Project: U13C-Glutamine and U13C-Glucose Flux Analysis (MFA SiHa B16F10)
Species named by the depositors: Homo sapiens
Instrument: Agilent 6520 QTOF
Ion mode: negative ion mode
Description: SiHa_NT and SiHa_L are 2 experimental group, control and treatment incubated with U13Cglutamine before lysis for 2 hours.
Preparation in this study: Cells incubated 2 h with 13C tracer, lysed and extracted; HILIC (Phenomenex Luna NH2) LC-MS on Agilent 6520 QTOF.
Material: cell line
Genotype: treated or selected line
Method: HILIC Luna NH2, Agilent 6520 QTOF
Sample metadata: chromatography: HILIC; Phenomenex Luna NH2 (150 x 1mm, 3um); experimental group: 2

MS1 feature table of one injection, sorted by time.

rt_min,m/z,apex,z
10.87,898.894,1.4e3,-
10.87,600.961,1.2e3,-
10.87,748.936,1.2e3,-
10.89,411.991,3.8e3,1
10.89,966.973,2.4e3,-
10.89,60.018,2.4e3,-
10.89,273.628,2.0e3,-
10.89,736.924,1.7e3,-
10.89,708.928,1.6e3,-
10.89,566.997,1.5e3,-
10.89,872.922,1.4e3,-
10.89,790.928,1.3e3,-
10.89,954.927,1.3e3,-
10.89,289.068,1.2e3,-
10.90,286.102,1.4e3,-
10.92,533.985,1.8e3,-
10.92,506.001,1.4e3,-
10.92,706.936,1.3e3,-
10.92,560.980,1.3e3,-
10.94,710.913,2.6e3,-
10.94,177.036,2.4e3,-
10.94,1040.033,2.4e3,-
10.94,522.953,2.1e3,-
10.94,854.978,2.0e3,-
10.94,950.920,2.0e3,-
10.94,818.942,1.8e3,-
10.94,982.969,1.8e3,-
10.94,958.939,1.5e3,-
10.94,1001.917,1.3e3,-
10.94,1044.925,1.2e3,-
10.95,465.182,3.2e3,-
10.95,672.976,2.0e3,-
10.95,754.967,1.6e3,-
10.95,304.944,1.5e3,-
10.95,628.933,1.2e3,-
10.95,334.150,1.2e3,-
10.95,932.921,1.1e3,-
10.97,802.949,3.2e3,-
10.97,615.983,2.3e3,1
10.97,806.982,2.2e3,-
10.97,528.985,1.9e3,-
10.97,701.022,1.9e3,-
10.97,814.898,1.8e3,-
10.97,896.905,1.7e3,-
10.97,876.939,1.6e3,-
10.97,1032.923,1.5e3,-
10.97,704.925,1.5e3,-
10.97,750.967,1.5e3,-
10.97,730.919,1.4e3,-
10.97,899.916,1.2e3,-
10.97,1009.948,1.1e3,-
10.99,346.019,3.5e3,-
10.99,884.950,2.9e3,-
10.99,630.954,2.0e3,-
10.99,768.946,1.9e3,-
10.99,868.916,1.9e3,-
10.99,900.921,1.6e3,-
10.99,734.914,1.4e3,-
10.99,872.942,1.4e3,-
10.99,912.923,1.4e3,-
10.99,116.069,1.3e3,-
10.99,447.274,1.2e3,-
10.99,721.963,1.2e3,-
10.99,752.919,1.1e3,-
11.00,446.988,1.9e3,-
11.00,364.985,1.7e3,-
11.00,732.913,1.5e3,-
11.00,836.962,1.5e3,-
11.02,773.001,3.5e3,-
11.02,630.966,2.1e3,-
11.02,681.976,1.8e3,-
11.02,708.938,1.6e3,-
11.02,634.954,1.6e3,-
11.02,900.947,1.5e3,-
11.02,548.958,1.4e3,-
11.02,777.933,1.3e3,-
11.02,837.976,1.1e3,-
11.02,788.940,1.1e3,-
11.04,772.983,3.6e3,-
11.04,493.992,3.5e3,-
11.04,1008.962,3.3e3,-
11.04,874.913,3.3e3,-
11.04,455.013,3.0e3,-
11.04,537.016,2.6e3,-
11.04,1038.912,2.0e3,-
11.04,857.964,1.9e3,-
11.04,610.975,1.9e3,-
11.04,775.958,1.8e3,-
11.04,642.960,1.7e3,-
11.04,709.963,1.7e3,-
11.04,927.961,1.5e3,-
11.04,765.937,1.5e3,-
11.04,654.929,1.5e3,-
11.04,276.944,1.4e3,-
11.04,560.970,1.4e3,-
11.04,764.966,1.4e3,-
11.04,850.943,1.4e3,-
11.04,999.915,1.4e3,-
11.04,861.974,1.3e3,-
11.04,693.957,1.3e3,-
